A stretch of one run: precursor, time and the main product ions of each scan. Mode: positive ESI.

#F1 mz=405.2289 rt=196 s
405.2319	100
370.3042	5
364.2340	2
359.1419	1
345.2964	2
345.2115	17
323.2326	2
323.2210	8
195.0377	17
59.0633	6

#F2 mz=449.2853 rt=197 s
449.2858	41
417.1571	15
408.2891	9
389.2692	20
367.2846	100
315.2252	7
243.0188	23
147.0207	8
117.0121	10
104.9912	11

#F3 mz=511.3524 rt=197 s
511.3504	100
451.2514	4
390.9695	12
370.3422	5
331.2169	4
317.1724	5
217.0325	1
184.0771	4
59.0911	2
59.0628	22

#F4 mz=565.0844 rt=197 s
505.2166	5
427.3259	9
371.0888	4
371.0573	100
353.0498	5
329.0143	12
310.9900	4
268.9463	6
195.0341	32
116.9672	2

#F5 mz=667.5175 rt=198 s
667.5153	100
625.4975	3
607.4974	28
383.2699	1
383.2505	6
382.2647	1
341.2375	5
327.2249	3
323.2255	38
309.2112	21

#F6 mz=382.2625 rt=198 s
365.3291	9
347.2963	4
347.2056	5
341.2413	29
323.2250	100
321.9879	2
219.0706	3
195.0381	3
149.0183	2

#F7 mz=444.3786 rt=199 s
444.3781	100
384.2813	3
384.2524	12
342.2388	5
328.2245	4
324.2300	46
323.2241	15
310.2154	15
100.1130	4
59.0629	80

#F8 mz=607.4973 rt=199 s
607.4908	54
547.3349	3
547.2574	7
547.2209	5
413.2732	9
341.2419	13
341.2263	4
323.2262	100
217.0179	6
59.0627	3

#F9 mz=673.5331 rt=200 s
673.5309	51
613.4946	5
613.4111	5
479.3951	3
389.2685	6
367.2815	16
329.2424	100
315.2318	3
253.0912	6
195.0366	3

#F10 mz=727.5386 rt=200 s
727.5433	13
667.5154	100
607.4969	17
443.2666	22
441.9916	3
383.2493	10
341.2448	2
327.2199	2
323.2265	21
309.2114	16

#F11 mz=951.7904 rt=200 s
951.7976	18
891.7764	4
891.7483	4
667.5180	100
607.4952	14
383.2469	3
341.2394	3
327.2199	2
323.2248	5
309.2094	8

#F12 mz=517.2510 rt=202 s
517.2542	100
457.2867	8
250.9988	3
233.0022	20
232.9765	24
195.0333	18

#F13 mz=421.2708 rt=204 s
421.2737	52
359.2899	11
338.9592	28
326.0447	13
256.9989	68
256.9590	12
214.9481	20
195.0311	22
169.0265	100
112.9999	28

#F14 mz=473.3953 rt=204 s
473.3991	68
353.2297	18
279.0950	60
244.2001	18
237.0784	17
201.0508	11
195.0340	78
116.9679	12
88.0775	100
70.0677	12

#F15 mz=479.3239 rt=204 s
479.3243	100
383.2487	1
314.9817	7
195.0352	14
59.0629	53

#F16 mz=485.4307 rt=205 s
485.4374	100
326.2787	18
324.2277	21
216.9689	3
100.1137	90
83.0885	10

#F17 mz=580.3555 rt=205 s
460.1610	2
195.0348	100
134.9796	3
116.9674	8

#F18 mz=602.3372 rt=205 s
602.3385	100
434.2032	9
408.3082	82
362.3004	65
357.2010	17
250.1771	50
221.1731	71
217.0231	60
217.0128	40
59.0662	7

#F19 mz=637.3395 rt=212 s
637.3376	100
628.9496	7
601.4175	3
581.3031	3
581.2818	6
581.2355	15
525.2072	2
525.1702	3
353.1913	11
89.0615	4

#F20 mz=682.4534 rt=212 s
682.4603	100
665.4819	16
665.4542	9
637.3384	10
609.4064	7
608.2585	15
581.3102	6
553.3419	9
353.1889	7
59.0627	16

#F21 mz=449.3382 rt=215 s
449.3395	88
387.0877	8
368.3414	4
367.2898	11
279.2248	7
256.9974	3
256.9612	6
256.9442	4
195.0355	14
59.0622	100

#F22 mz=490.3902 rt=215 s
490.3936	100
455.3568	4
455.3418	13
313.1961	5
285.2471	3
238.0877	3
237.0860	5
195.0333	20
100.1138	53

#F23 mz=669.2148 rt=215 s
669.2216	100
634.4913	15
609.4147	18
609.1012	15
577.2760	11
536.9160	10
458.9039	9
195.0344	8
59.0685	8
59.0624	28

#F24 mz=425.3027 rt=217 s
425.3067	100
365.2207	15
365.0156	20
313.1798	50
257.1167	49
239.1468	14
239.0020	12
195.0390	13
154.9649	10
59.0623	16

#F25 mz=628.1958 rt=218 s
628.2025	56
445.1241	29
435.3835	19
429.0882	15
371.1024	100
355.0673	86
341.0224	14
281.0525	23
267.0020	18
223.0632	23

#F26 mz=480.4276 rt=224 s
463.4157	43
463.3898	100
445.3691	25
445.1171	30
371.0984	38
297.0875	31
281.0536	83
239.1558	24
223.0628	75
207.0308	46

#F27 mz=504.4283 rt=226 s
504.4280	39
469.3615	10
446.3748	43
428.3640	100
324.2312	4
195.0370	12
174.1283	3
165.0905	7
164.0834	4
59.0634	3

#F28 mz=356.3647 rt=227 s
356.3627	65
338.2345	3
298.3111	10
295.9261	5
253.1375	9
249.1898	13
227.1239	9
175.1015	4
81.0712	4
59.0628	100

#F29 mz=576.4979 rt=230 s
576.4926	58
559.4724	100
541.4604	11
523.4632	3
523.4445	6
447.3370	3
305.2487	3
279.2312	36
233.2275	3
137.1308	3

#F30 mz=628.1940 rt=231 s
628.1919	54
593.1547	13
445.1175	28
429.0875	14
371.1010	100
355.0696	86
341.0173	19
281.0513	19
267.0002	21
223.0635	25

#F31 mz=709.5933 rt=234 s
709.5878	33
692.5638	26
665.3815	2
425.3104	100
233.1726	6
175.1324	7
117.0912	6
59.0507	3

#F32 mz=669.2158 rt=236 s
669.2253	100
652.3875	3
652.3443	11
618.9819	3
609.3618	10
548.9477	6
502.8497	3
438.8702	2
195.0356	5
59.0635	18

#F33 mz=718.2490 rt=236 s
718.2537	24
701.2244	100
645.1652	17
589.1107	4
589.0916	4
377.0591	3
377.0393	3

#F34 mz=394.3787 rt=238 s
394.3757	53
377.3268	18
377.2639	7
359.3220	4
311.0115	4
293.0064	14
232.9819	15
195.1212	11
151.0275	4
59.0622	100

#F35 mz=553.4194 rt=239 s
553.4150	100
535.4596	8
517.4695	18
489.4783	8
489.4597	24
433.0193	9
405.3935	7
377.1984	7
218.0265	10
59.0648	8

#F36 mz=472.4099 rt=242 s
472.4091	100
455.3996	5
455.3274	5
455.2747	10
437.4049	18
437.3505	7
413.2709	17
412.0277	6
409.4062	28
59.0629	37

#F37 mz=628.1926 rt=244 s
628.1931	58
445.1205	26
429.0891	18
371.1013	100
355.0706	88
341.0190	16
297.0832	8
281.0506	18
267.0001	16
223.0636	23

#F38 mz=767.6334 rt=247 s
767.6328	47
750.6082	30
483.3495	100
291.2162	4
233.1750	6
175.1324	7
117.0907	5

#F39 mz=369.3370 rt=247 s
324.9562	5
324.3228	100
285.2782	6
267.2624	6
204.9893	7
175.1244	6
116.9717	8
85.0670	13
71.0874	6
59.0629	15

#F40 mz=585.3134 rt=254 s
567.4221	4
567.3905	2
524.9789	3
504.3764	2
195.0349	100
116.9679	10

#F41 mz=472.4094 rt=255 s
472.4100	100
455.3118	2
455.2787	9
437.3954	4
413.2605	16
409.4022	6
195.0390	3
135.1175	2
100.1148	3
59.0628	40

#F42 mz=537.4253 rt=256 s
537.4227	100
504.0924	3
477.3262	7
417.1538	5
372.9420	4
282.0471	4
281.0443	3
195.0376	20
116.9684	4
59.0624	20

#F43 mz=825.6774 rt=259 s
825.6721	65
808.6492	31
541.3915	100
349.2619	3
291.2166	4
233.1729	6
175.1324	7
117.0914	4

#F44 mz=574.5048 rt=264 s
557.4716	100
539.4652	39
521.4744	5
521.4493	12
465.4286	42
437.4345	88
419.4255	40
401.4164	15
359.2932	4
195.0340	4

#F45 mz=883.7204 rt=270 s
883.7130	83
866.6896	32
599.4329	100
407.3009	2
349.2564	4
291.2162	5
233.1742	6
175.1327	8
117.0911	4

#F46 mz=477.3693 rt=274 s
477.3671	92
460.2860	22
460.2724	19
436.3083	100
376.2957	45
376.2784	34
314.9968	23
195.0466	15
195.0337	32
59.0641	69

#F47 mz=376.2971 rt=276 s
376.2915	100
374.2710	18
359.3160	7
359.2816	6
341.3202	11
341.3020	39
316.0034	16
285.2774	9
259.1716	9
256.9677	32

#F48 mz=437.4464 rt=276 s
437.4467	36
419.3918	3
377.2932	16
376.2887	2
256.9676	4
100.1132	100
83.0874	7

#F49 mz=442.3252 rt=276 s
425.3901	5
425.3063	61
407.2509	7
369.2496	24
360.3196	100
313.1890	6
257.1142	8
104.9914	14
100.1092	7
71.0905	2

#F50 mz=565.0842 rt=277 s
565.0823	5
371.0531	100
353.0437	6
329.0070	13
310.9945	6
294.9986	2
268.9504	2
195.0356	19
116.9683	3

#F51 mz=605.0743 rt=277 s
587.0587	3
499.2676	3
411.0476	65
411.0090	2
399.1826	3
393.0243	5
217.0167	100

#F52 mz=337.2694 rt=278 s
279.0943	100
277.0420	8
277.0149	11
238.0920	7
216.9511	16
201.0485	38
195.0429	8
195.0309	9
126.0932	9
59.0633	31

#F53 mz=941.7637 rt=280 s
941.7566	82
924.7363	29
657.4745	100
407.2995	4
349.2599	3
291.2166	4
233.1739	6
175.1316	7
117.0900	4

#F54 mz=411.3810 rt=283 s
394.3268	3
393.3756	3
351.2536	4
293.0049	8
280.1722	3
232.9830	5
217.0177	100
150.0274	7
149.0241	12
109.1016	7

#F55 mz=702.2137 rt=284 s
702.2104	100
644.2948	15
445.1237	37
429.0923	45
371.1006	63
355.0682	55
341.0164	34
281.0525	18
266.9979	13
223.0638	16

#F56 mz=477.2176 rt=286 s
417.1601	100
361.0955	36
335.1789	54
305.0359	17
279.1136	23
271.2191	4
271.2065	13
243.1734	4
223.0525	16
215.1416	8

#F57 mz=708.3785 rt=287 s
708.3781	100
706.1005	1
621.3042	15
565.2481	2
509.1826	2
88.0772	11

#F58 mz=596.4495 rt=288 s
596.4456	53
561.4918	8
543.4273	6
543.4083	5
441.3715	6
417.3719	100
399.3882	3
398.3819	7
281.2510	4
151.0755	37

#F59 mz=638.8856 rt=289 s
622.3099	100
621.3060	82
566.2482	32
565.2453	42
510.1862	32
509.1825	59
453.1213	22
335.1764	16
279.1145	14
223.0517	14

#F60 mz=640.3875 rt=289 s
623.3124	100
622.3113	7
567.2514	32
566.2490	10
511.1894	32
510.1866	20
455.1282	8
454.1252	7
336.1803	5
280.1180	5

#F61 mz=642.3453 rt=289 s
642.3457	15
625.3195	100
624.3161	6
623.3192	3
569.2581	14
513.1918	11
512.1931	10
511.1903	6
457.1322	2
455.1233	2

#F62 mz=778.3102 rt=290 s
778.3007	9
737.2578	4
720.2759	4
720.2534	3
719.2734	100
659.2707	4
644.3081	4
643.2958	8
621.3168	3
184.0719	3

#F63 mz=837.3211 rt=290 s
837.3168	90
777.2832	4
719.2673	4
643.2869	100
217.0178	22

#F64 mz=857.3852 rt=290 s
857.3821	41
237.0833	100
195.0355	23
116.9674	3

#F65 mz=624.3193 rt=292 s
624.3154	100
568.2561	14
567.2545	4
512.1928	15
511.1893	11
510.1875	2
456.1300	4
455.1262	4
281.1216	2
224.0560	2

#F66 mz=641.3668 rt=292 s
624.3180	100
623.3138	4
568.2533	15
567.2537	4
512.1915	16
511.1890	11
510.1847	2
456.1281	2
455.1295	3

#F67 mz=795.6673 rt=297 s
795.6637	61
778.6421	35
737.5159	4
710.5209	4
483.3510	100
349.2601	2
291.2190	4
233.1741	6
175.1317	10
117.0920	4

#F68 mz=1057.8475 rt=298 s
1057.8401	100
1040.8257	14
1040.7881	7
773.5609	78
639.3325	3
622.3195	4
621.3067	4
291.2171	3
233.1741	4
175.1326	4

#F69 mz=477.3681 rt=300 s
477.3687	100
460.2815	2
417.1588	12
361.0993	4
335.1778	5
279.1140	3
271.2071	2
195.0373	2
59.0629	67

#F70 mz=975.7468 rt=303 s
975.7357	100
958.7679	4
958.6992	39
915.5258	5
913.5241	3
913.4977	4
853.8817	2
691.4638	84
621.3223	3
177.1058	3

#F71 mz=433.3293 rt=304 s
433.3348	100
416.2661	15
293.1741	13
239.0061	10
238.0937	10
195.0351	21
155.0712	17
149.0228	46
85.1017	15
71.0877	16

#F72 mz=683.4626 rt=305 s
683.4551	100
666.4644	9
624.4269	5
623.4402	20
623.3098	12
622.3154	5
545.2712	7
384.2503	7
383.2440	7
59.0626	9

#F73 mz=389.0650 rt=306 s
389.0678	6
371.0539	20
195.0358	100
152.9886	2
134.9786	4
116.9681	30

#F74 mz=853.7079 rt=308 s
853.7028	82
836.6826	40
835.6126	2
835.5813	4
822.5430	2
541.3939	100
291.2137	5
233.1750	8
175.1345	8
117.0903	4

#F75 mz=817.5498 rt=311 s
817.5480	100
759.5708	16
757.5385	14
744.4575	18
713.4907	19
688.3936	38
526.2894	8
503.2922	11
470.2271	8
219.1743	19

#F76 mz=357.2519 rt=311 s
357.2529	100
348.2461	20
340.3539	17
264.2711	7
236.2439	13
225.1247	6
217.0147	11
162.9448	34
136.9301	5
59.0663	4

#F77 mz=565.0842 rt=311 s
565.0826	10
371.0555	100
353.0453	5
329.0087	13
310.9937	4
268.9480	5
195.0358	29
116.9669	4

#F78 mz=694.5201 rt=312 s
694.5159	100
664.9709	5
654.4246	3
624.4126	3
579.5328	60
492.4729	9
474.4685	10
448.7812	4
346.0141	2
184.0741	3

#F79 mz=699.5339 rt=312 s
699.5284	100
697.2965	1
640.4562	27
639.4651	6
516.4635	18
515.4584	5
514.4684	1
514.4460	1
494.4853	1
184.0700	2

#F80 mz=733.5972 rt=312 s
733.5914	14
675.5410	100
184.0734	31

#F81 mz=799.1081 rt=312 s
799.0975	21
781.5435	14
780.5515	13
697.5351	6
605.0718	31
587.0637	10
411.0449	100
393.0419	8
217.0183	58
184.0743	10

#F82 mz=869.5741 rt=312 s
869.5668	21
675.5406	100
184.0730	23

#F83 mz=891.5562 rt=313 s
891.5507	11
697.5192	100
638.4493	21
514.4595	7

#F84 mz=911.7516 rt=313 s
911.7480	99
894.7190	34
599.4371	100
407.2977	3
349.2619	4
291.2153	5
233.1733	7
175.1331	9
117.0906	4

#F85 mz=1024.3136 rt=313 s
1024.3254	43
698.5341	54
697.5159	92
697.4856	29
689.5722	17
676.5610	12
675.5415	100
638.4491	8
184.0758	19
104.1039	6

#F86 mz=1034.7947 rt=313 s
1034.7921	45
974.5430	6
974.4482	3
941.6257	3
698.5543	7
698.5123	2
697.5322	100
697.4970	22
638.4872	3
638.4584	41

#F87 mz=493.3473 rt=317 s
493.3529	100
476.3037	16
476.2841	8
433.0320	23
420.2306	10
364.1750	5
252.0535	7
239.0027	26
217.0163	8
195.0402	8

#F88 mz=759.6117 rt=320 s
759.6051	16
701.5575	100
184.0738	33

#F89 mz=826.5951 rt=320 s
826.5894	100
808.5800	47
549.4650	1
184.0725	16

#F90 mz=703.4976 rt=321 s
701.3156	3
685.5533	4
186.0777	14
185.0766	33
184.0740	100
124.9999	3

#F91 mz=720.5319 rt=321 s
720.5295	100
718.2225	1
690.9833	3
680.4344	3
650.4083	1
518.4910	10
500.4836	6
280.2661	1
185.0747	1
184.0734	6

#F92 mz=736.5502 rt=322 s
736.5566	28
723.5363	3
678.5015	100
340.2971	3
282.2859	2
184.0742	33

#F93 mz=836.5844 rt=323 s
836.5860	28
778.5312	100
777.5241	3
776.4793	11
723.5482	4
184.0716	12

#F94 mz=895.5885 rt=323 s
895.5852	20
701.5596	100
184.0734	23

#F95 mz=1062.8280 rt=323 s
1062.8322	11
724.5593	9
724.5312	7
723.5671	20
723.5347	94
701.5604	100
664.4753	6
664.4450	7
540.4744	4
184.0748	15

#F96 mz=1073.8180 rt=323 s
1073.8215	38
1055.7744	3
724.5444	6
724.5149	4
723.5403	100
721.2084	4
707.5671	5
664.4697	20
583.2451	3
540.4690	7

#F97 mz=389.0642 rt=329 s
389.0637	6
371.0524	20
195.0361	100
134.9781	5
116.9683	31

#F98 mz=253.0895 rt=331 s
253.0882	11
195.0361	100
152.9900	3
134.9782	7
116.9686	72
114.9519	2
88.9374	2
59.0629	42

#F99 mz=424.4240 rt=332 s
418.2031	8
394.2722	9
364.7585	33
364.2579	100
355.2497	23
250.2511	9
239.1477	10
222.0215	8
162.9467	15
59.0627	13

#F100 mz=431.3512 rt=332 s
431.3524	100
237.0820	31
207.1001	2
195.0357	24
179.1135	2
167.0709	14
166.0959	3
165.0919	4
151.0751	3
116.9677	6

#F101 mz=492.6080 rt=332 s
475.3080	56
475.2870	100
428.4017	12
419.2385	22
419.2227	12
363.1749	91
307.1079	87
251.0499	59
239.0011	9
100.1145	12

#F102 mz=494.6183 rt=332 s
477.3639	17
477.2405	100
453.3922	24
453.3337	97
142.0478	36
100.1113	8
59.0663	23

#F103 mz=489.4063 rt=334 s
489.4044	100
454.3480	3
431.1189	3
295.1342	14
237.0843	29
195.0518	3
195.0347	20
167.0729	3
116.9719	3
59.0638	20

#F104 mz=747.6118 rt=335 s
689.5560	100
184.0731	40

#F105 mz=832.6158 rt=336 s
815.5364	3
774.5659	100
687.5007	5
687.4742	8
679.4341	3
676.4707	4
647.4319	9
607.4053	3
563.3651	4
184.0732	30

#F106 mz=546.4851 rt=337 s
544.7452	7
529.4075	20
487.2682	5
369.3549	9
100.1131	100
83.0877	4

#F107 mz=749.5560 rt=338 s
749.5493	100
747.1346	1
691.5611	3
690.4813	20
566.4919	14
502.3278	1
186.0787	1
185.0758	1
184.0730	4

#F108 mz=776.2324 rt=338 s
776.2308	100
741.1981	15
717.4438	69
593.4542	73
445.1216	26
429.0914	20
371.1034	41
355.0705	48
341.0183	18
281.0514	19

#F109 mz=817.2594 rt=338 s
817.2573	100
800.5346	2
759.5970	2
730.5638	3
730.5325	11
371.0485	3
219.1751	5
184.0717	4
179.1062	2
59.0626	8

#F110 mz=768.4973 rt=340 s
768.5057	100
766.0826	1
766.0350	1
751.5311	1
733.4935	1
709.4146	22
585.4237	1
547.4856	1
184.0717	14
162.9566	2

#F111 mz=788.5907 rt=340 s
788.5884	26
730.5370	100
184.0735	14

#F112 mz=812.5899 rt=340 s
812.5819	41
754.5386	100
627.5437	3
184.0742	15

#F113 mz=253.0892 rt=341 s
253.0903	9
195.0367	100
152.9898	3
134.9782	7
116.9683	73
114.9521	2
88.9372	3
59.0628	43

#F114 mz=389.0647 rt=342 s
389.0647	8
371.0542	21
195.0359	100
134.9793	4
116.9684	31

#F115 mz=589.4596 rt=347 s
589.4549	100
572.4556	11
572.4260	5
533.3414	9
447.3904	3
429.3657	3
395.0899	2
395.0629	7
201.0409	3
59.0623	16

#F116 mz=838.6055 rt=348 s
838.5974	24
780.5535	100
184.0736	14

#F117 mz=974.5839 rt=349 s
974.5782	27
780.5531	100
184.0731	11

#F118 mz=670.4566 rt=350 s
668.4622	2
653.5424	4
653.4373	100
653.2972	4
547.3610	2
533.3817	9
413.3285	6
283.2671	2
105.0701	12

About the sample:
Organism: Homo sapiens
Method: positive mode QTOF
Material: fasted plasma
Clinical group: bipolar disorder (type I)
Title: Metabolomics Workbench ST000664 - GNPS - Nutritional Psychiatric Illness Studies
